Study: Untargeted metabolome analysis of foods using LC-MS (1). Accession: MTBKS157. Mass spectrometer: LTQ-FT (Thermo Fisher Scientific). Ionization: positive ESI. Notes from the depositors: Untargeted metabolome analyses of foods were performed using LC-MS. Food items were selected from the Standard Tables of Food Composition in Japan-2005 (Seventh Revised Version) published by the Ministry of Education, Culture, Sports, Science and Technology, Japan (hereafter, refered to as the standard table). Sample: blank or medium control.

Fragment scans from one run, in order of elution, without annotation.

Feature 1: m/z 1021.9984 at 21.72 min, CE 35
433.957; 8 / 454.440; 7 / 534.400; 8 / 626.885; 7 / 665.997; 8 / 677.892; 7 / 679.082; 6 / 757.249; 13 / 890.131; 100 / 891.229; 17

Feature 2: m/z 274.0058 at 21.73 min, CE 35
137.179; 29 / 147.163; 96 / 191.171; 26 / 201.776; 26 / 218.242; 19 / 232.812; 100 / 243.221; 19 / 246.312; 25 / 256.291; 45 / 266.774; 43

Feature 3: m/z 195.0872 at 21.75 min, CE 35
88.936; 6 / 132.967; 4 / 138.056; 100 / 176.998; 4

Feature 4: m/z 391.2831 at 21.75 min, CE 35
149.023; 100 / 150.059; 62 / 166.983; 30 / 167.986; 18 / 278.960; 73 / 280.118; 41 / 324.225; 9 / 348.213; 13 / 350.835; 12 / 373.976; 14

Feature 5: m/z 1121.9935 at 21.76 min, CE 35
678.011; 4 / 766.193; 4 / 778.245; 15 / 779.262; 7 / 878.244; 35 / 879.064; 7 / 889.951; 44 / 990.133; 100 / 991.178; 32 / 1095.758; 5

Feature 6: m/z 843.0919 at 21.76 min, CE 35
807.133; 100

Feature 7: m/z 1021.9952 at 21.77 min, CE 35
666.410; 3 / 667.047; 3 / 676.561; 6 / 758.176; 4 / 778.124; 23 / 790.043; 36 / 870.014; 5 / 871.120; 5 / 890.156; 100 / 891.229; 10

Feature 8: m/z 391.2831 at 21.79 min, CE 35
148.921; 100 / 150.155; 48 / 166.998; 71 / 279.078; 39 / 280.024; 64 / 303.104; 5 / 308.223; 4 / 333.853; 6 / 348.800; 9 / 369.428; 7

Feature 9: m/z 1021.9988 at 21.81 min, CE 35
638.190; 6 / 666.095; 14 / 678.378; 17 / 755.897; 12 / 778.116; 19 / 790.076; 68 / 889.636; 12 / 890.241; 100 / 891.016; 20 / 990.104; 9

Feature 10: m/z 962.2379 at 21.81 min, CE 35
407.957; 30 / 500.494; 25 / 943.863; 100

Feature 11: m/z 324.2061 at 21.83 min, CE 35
268.154; 100

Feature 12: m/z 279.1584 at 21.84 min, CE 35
149.017; 17 / 167.022; 16 / 204.872; 100 / 219.264; 4 / 243.250; 4

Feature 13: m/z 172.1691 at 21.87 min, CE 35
89.902; 3 / 125.971; 6 / 130.914; 100 / 154.014; 14 / 155.186; 4

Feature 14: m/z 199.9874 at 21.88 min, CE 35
158.881; 100 / 181.983; 4

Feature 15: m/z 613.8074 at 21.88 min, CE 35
524.867; 100 / 544.991; 34 / 569.221; 50 / 587.538; 84 / 593.613; 24 / 594.392; 62

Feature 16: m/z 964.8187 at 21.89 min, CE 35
901.617; 100 / 902.410; 37 / 946.439; 48 / 947.549; 23

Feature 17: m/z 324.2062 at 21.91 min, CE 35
268.216; 100

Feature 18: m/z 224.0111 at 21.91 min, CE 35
180.005; 5 / 182.948; 100 / 192.912; 11 / 200.982; 9 / 207.098; 57 / 208.001; 9

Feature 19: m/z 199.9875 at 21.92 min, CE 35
69.924; 14 / 81.117; 35 / 94.971; 9 / 125.095; 15 / 141.999; 9 / 163.018; 27 / 164.129; 45 / 176.890; 34 / 180.997; 21 / 182.072; 100

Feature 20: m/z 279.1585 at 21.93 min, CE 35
148.908; 21 / 166.863; 23 / 204.151; 6 / 204.944; 100 / 223.053; 4 / 237.881; 12 / 261.085; 6

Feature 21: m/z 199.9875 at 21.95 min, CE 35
158.851; 100

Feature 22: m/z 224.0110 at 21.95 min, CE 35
177.952; 4 / 182.869; 100 / 196.001; 8 / 200.944; 5 / 204.199; 8 / 206.034; 6 / 207.158; 26 / 208.200; 12

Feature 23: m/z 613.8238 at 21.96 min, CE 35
309.189; 86 / 501.917; 13 / 544.566; 41 / 564.578; 59 / 595.108; 100 / 604.868; 24

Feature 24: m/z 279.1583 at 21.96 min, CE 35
148.967; 21 / 167.023; 21 / 204.855; 100 / 223.079; 3 / 237.035; 6 / 238.013; 9 / 261.052; 5

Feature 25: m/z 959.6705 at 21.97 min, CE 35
854.477; 100 / 942.641; 49

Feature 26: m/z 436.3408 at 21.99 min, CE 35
391.108; 100 / 418.142; 4

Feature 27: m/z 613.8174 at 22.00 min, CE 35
568.275; 36 / 570.614; 65 / 594.872; 100 / 596.354; 50

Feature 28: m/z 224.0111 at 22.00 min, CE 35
182.900; 100 / 206.098; 8 / 207.066; 36 / 208.187; 5

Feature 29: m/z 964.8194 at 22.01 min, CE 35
633.735; 100

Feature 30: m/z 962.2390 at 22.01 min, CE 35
919.583; 100 / 920.554; 97 / 921.317; 35 / 924.563; 27 / 943.051; 81

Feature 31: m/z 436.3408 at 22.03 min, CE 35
216.063; 8 / 278.746; 6 / 391.093; 100 / 409.298; 8 / 416.149; 5

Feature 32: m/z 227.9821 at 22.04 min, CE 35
186.903; 100 / 210.111; 3

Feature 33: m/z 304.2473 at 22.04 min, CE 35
144.839; 9 / 199.108; 12 / 245.179; 13 / 258.882; 23 / 262.950; 34 / 263.874; 34 / 277.278; 31 / 283.749; 14 / 285.986; 27 / 286.951; 100

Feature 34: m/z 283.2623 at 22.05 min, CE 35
89.087; 9 / 95.044; 15 / 121.056; 16 / 149.093; 15 / 153.165; 13 / 169.128; 10 / 241.174; 17 / 247.204; 22 / 265.181; 100 / 267.067; 9

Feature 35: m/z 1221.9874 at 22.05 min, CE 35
594.431; 8 / 777.977; 14 / 878.103; 14 / 970.378; 6 / 978.201; 26 / 979.079; 12 / 990.089; 32 / 991.409; 5 / 1090.069; 100 / 1091.027; 11

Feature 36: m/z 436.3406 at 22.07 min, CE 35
391.045; 100 / 412.430; 3

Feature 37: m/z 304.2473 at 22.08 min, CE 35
169.151; 11 / 199.226; 15 / 241.268; 9 / 258.193; 15 / 259.064; 19 / 262.841; 79 / 263.871; 28 / 281.025; 12 / 286.266; 79 / 286.881; 100

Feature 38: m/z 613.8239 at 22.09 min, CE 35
439.708; 26 / 570.204; 66 / 584.751; 11 / 596.307; 100 / 598.897; 51 / 602.605; 38

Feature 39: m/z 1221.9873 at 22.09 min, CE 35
746.253; 7 / 876.322; 7 / 878.037; 9 / 879.170; 14 / 890.175; 13 / 978.016; 12 / 990.176; 61 / 991.229; 7 / 1090.029; 100 / 1091.108; 8

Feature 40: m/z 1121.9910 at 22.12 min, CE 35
678.430; 15 / 778.002; 27 / 790.420; 14 / 877.998; 41 / 878.846; 10 / 879.516; 11 / 890.209; 21 / 990.142; 100 / 991.045; 26 / 1121.982; 46

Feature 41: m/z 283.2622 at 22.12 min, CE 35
133.024; 8 / 134.979; 10 / 165.131; 8 / 177.056; 6 / 237.021; 7 / 241.209; 13 / 241.910; 10 / 247.305; 44 / 265.240; 100 / 266.912; 15

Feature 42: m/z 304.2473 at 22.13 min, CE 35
110.988; 4 / 183.088; 5 / 205.960; 5 / 250.881; 4 / 258.814; 29 / 262.878; 66 / 263.734; 44 / 286.156; 51 / 286.852; 100

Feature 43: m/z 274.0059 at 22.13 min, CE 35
151.043; 19 / 158.917; 14 / 161.074; 100 / 191.205; 65 / 215.150; 26 / 229.073; 32 / 233.017; 35 / 246.145; 31 / 256.168; 88 / 257.234; 17

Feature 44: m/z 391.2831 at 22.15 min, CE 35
148.988; 100 / 149.906; 38 / 166.995; 18 / 167.797; 19 / 260.826; 12 / 278.828; 32 / 279.886; 24 / 349.247; 7

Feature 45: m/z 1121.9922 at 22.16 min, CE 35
566.957; 5 / 777.898; 12 / 778.574; 6 / 789.930; 6 / 878.076; 15 / 879.218; 12 / 890.114; 27 / 891.130; 6 / 990.106; 100 / 991.107; 15

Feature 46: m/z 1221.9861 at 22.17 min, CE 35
442.931; 21 / 534.082; 24 / 663.669; 17 / 766.138; 15 / 866.278; 24 / 878.127; 50 / 990.132; 59 / 1064.046; 15 / 1090.105; 100 / 1091.132; 61

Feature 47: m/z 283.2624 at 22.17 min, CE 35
111.078; 4 / 134.956; 11 / 165.050; 5 / 176.982; 6 / 185.108; 4 / 242.103; 4 / 247.224; 15 / 255.065; 6 / 265.326; 100 / 266.116; 4

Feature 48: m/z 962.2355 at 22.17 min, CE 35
575.892; 42 / 858.439; 75 / 921.624; 33 / 945.531; 100

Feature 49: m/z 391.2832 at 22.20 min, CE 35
149.057; 100 / 149.999; 85 / 167.009; 32 / 167.825; 12 / 260.176; 43 / 261.199; 12 / 279.018; 63 / 279.935; 61 / 347.101; 8 / 351.146; 21

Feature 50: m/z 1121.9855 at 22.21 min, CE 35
543.217; 6 / 778.924; 7 / 878.341; 5 / 879.151; 30 / 888.865; 9 / 890.167; 39 / 891.159; 7 / 990.011; 100 / 991.005; 5 / 1042.068; 7

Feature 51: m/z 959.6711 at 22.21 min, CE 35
617.874; 62 / 693.599; 53 / 712.902; 54 / 723.534; 100 / 942.427; 35

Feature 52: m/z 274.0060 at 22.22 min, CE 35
142.890; 8 / 215.160; 9 / 215.863; 20 / 228.233; 16 / 231.248; 17 / 232.990; 66 / 242.233; 17 / 256.135; 100

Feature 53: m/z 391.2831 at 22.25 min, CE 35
149.064; 100 / 149.935; 9 / 166.980; 16 / 167.874; 11 / 260.325; 23 / 262.127; 3 / 278.981; 16 / 280.036; 36 / 284.347; 9 / 351.075; 4

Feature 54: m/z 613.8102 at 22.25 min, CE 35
556.894; 25 / 567.656; 23 / 574.027; 29 / 594.831; 13 / 596.069; 56 / 598.832; 28 / 603.840; 27 / 605.166; 100

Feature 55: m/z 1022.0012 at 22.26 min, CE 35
321.962; 10 / 678.226; 13 / 679.146; 14 / 758.185; 11 / 778.199; 46 / 779.018; 10 / 790.024; 30 / 890.123; 100 / 891.065; 25 / 893.079; 11

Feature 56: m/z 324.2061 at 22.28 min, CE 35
212.147; 3 / 268.211; 100

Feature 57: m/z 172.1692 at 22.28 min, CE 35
130.862; 100 / 153.994; 22 / 155.183; 6

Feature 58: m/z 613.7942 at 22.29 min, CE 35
225.200; 24 / 356.257; 37 / 357.114; 24 / 361.684; 35 / 423.365; 39 / 541.620; 73 / 595.186; 100

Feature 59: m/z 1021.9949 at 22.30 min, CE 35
554.992; 4 / 615.106; 3 / 666.080; 5 / 676.450; 5 / 678.032; 5 / 778.176; 10 / 790.191; 17 / 890.100; 100 / 891.160; 19 / 1004.670; 4

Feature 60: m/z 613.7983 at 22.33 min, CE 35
269.065; 93 / 373.198; 100

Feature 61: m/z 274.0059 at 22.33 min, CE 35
163.037; 9 / 189.079; 15 / 191.226; 20 / 203.006; 8 / 227.963; 5 / 232.937; 96 / 251.097; 17 / 256.085; 100

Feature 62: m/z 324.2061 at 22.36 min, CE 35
268.163; 100

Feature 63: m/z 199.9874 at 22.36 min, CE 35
158.949; 100 / 181.948; 4

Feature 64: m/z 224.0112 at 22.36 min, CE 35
154.149; 3 / 156.039; 3 / 178.008; 5 / 183.011; 100 / 200.932; 10 / 203.793; 3 / 207.138; 52 / 208.145; 7

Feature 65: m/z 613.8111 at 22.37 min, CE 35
357.065; 46 / 417.334; 57 / 556.823; 34 / 568.237; 32 / 571.028; 45 / 588.915; 100 / 596.909; 21

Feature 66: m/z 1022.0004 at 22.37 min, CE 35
543.568; 6 / 567.025; 9 / 654.233; 15 / 678.278; 14 / 770.028; 11 / 779.283; 7 / 790.040; 15 / 890.098; 100 / 891.080; 45 / 911.177; 6

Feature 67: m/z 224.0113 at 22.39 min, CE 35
140.076; 4 / 178.001; 3 / 182.948; 100 / 206.112; 13 / 207.085; 39 / 207.966; 9

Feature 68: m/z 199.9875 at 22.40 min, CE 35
158.909; 100 / 181.937; 4

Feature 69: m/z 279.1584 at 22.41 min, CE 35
149.014; 16 / 166.796; 15 / 204.926; 100 / 223.224; 6 / 232.922; 4 / 238.057; 8 / 261.143; 16

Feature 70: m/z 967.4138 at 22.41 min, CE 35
424.187; 40 / 516.357; 100 / 535.310; 26 / 921.795; 79

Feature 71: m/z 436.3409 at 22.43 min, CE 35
362.955; 8 / 390.458; 4 / 391.069; 100 / 404.978; 3 / 417.111; 5 / 427.523; 5

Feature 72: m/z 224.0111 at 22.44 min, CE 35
145.138; 7 / 164.113; 4 / 177.910; 8 / 182.887; 100 / 193.049; 4 / 200.769; 5 / 207.227; 76 / 208.221; 8

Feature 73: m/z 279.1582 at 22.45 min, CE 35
148.969; 13 / 166.988; 25 / 204.778; 100 / 238.081; 10 / 261.132; 8

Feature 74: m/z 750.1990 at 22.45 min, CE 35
731.787; 100

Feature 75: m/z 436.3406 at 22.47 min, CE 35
391.067; 100

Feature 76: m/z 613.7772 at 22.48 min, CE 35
290.784; 52 / 557.681; 44 / 567.637; 13 / 571.765; 13 / 595.653; 65 / 602.451; 26 / 605.045; 100 / 610.380; 71

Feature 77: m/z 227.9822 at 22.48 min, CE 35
186.866; 100 / 209.075; 3 / 209.903; 4

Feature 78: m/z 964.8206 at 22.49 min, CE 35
716.114; 31 / 894.903; 100 / 908.147; 95 / 939.749; 52

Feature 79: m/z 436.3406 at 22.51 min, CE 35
391.027; 100 / 398.168; 4 / 407.793; 4 / 418.060; 10

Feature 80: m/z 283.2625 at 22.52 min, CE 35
95.067; 8 / 133.080; 8 / 135.143; 8 / 149.171; 12 / 163.103; 5 / 213.129; 9 / 241.214; 19 / 259.794; 6 / 265.195; 100 / 266.164; 7

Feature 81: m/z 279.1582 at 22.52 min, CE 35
149.139; 83 / 167.059; 89 / 170.214; 12 / 220.918; 17 / 233.052; 9 / 235.042; 25 / 237.828; 100 / 243.106; 21 / 251.127; 13 / 261.163; 40

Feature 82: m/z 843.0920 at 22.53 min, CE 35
595.423; 46 / 694.703; 100 / 773.572; 53

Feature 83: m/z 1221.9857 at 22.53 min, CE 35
866.072; 13 / 878.075; 68 / 890.070; 27 / 970.158; 9 / 978.396; 15 / 990.139; 90 / 991.170; 15 / 1044.414; 9 / 1090.079; 100 / 1091.129; 26

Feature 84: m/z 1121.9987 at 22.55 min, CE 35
443.141; 4 / 666.019; 5 / 769.958; 7 / 778.233; 43 / 878.039; 33 / 878.997; 27 / 890.051; 27 / 970.002; 19 / 990.154; 100 / 991.243; 40

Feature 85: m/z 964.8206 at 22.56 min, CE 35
378.373; 55 / 833.584; 100 / 926.470; 41

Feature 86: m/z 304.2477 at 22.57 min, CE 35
199.147; 8 / 218.076; 4 / 241.235; 8 / 258.917; 17 / 262.865; 68 / 263.875; 10 / 277.018; 5 / 285.932; 8 / 286.942; 100 / 292.031; 6

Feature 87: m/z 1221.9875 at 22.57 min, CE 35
778.125; 5 / 867.096; 5 / 878.090; 17 / 879.304; 5 / 890.165; 11 / 977.972; 19 / 990.097; 55 / 990.882; 12 / 1090.010; 100 / 1090.751; 14

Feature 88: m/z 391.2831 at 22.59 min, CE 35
148.988; 100 / 150.058; 29 / 166.925; 32 / 167.866; 32 / 234.105; 6 / 261.884; 7 / 279.012; 17 / 279.986; 69 / 291.865; 8 / 374.660; 9

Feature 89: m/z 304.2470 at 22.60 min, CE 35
199.148; 16 / 218.989; 13 / 236.938; 10 / 259.263; 38 / 262.912; 100 / 263.815; 57 / 272.864; 7 / 273.701; 13 / 274.895; 10 / 287.358; 11

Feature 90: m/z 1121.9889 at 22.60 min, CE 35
411.190; 21 / 778.132; 54 / 878.083; 37 / 879.279; 26 / 880.107; 17 / 890.113; 81 / 926.250; 12 / 970.044; 13 / 990.087; 100 / 991.077; 17

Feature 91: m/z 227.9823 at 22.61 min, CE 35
186.942; 100 / 200.134; 3 / 209.909; 7 / 210.838; 3

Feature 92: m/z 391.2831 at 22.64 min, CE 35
142.891; 9 / 149.033; 100 / 149.878; 24 / 260.273; 9 / 261.812; 10 / 269.229; 10 / 329.114; 10 / 346.202; 19 / 371.991; 16 / 374.904; 23

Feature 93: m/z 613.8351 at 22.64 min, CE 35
263.302; 100 / 530.083; 81

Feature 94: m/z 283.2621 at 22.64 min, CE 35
89.088; 6 / 108.946; 11 / 123.077; 11 / 135.158; 9 / 137.084; 7 / 149.079; 7 / 238.996; 9 / 242.100; 7 / 247.289; 31 / 265.233; 100

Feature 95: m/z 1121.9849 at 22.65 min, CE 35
778.146; 13 / 790.241; 8 / 858.215; 5 / 878.016; 27 / 879.164; 12 / 890.031; 45 / 891.186; 5 / 990.081; 100 / 991.137; 18 / 1090.008; 4

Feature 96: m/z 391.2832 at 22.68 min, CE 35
149.066; 100 / 261.015; 14 / 280.059; 85 / 347.164; 13

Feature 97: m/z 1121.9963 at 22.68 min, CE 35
644.069; 4 / 776.048; 3 / 778.106; 16 / 779.160; 6 / 878.122; 32 / 890.194; 31 / 970.152; 7 / 990.043; 100 / 990.995; 22 / 1103.436; 12

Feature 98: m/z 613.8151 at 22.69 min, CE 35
514.018; 100

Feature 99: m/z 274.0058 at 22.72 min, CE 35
185.812; 58 / 194.067; 63 / 218.272; 54 / 230.100; 65 / 233.077; 100 / 255.960; 96

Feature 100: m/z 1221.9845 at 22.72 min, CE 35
778.087; 12 / 877.999; 8 / 890.197; 11 / 978.058; 23 / 978.999; 4 / 989.990; 36 / 991.256; 5 / 1003.939; 4 / 1090.064; 100 / 1091.415; 11
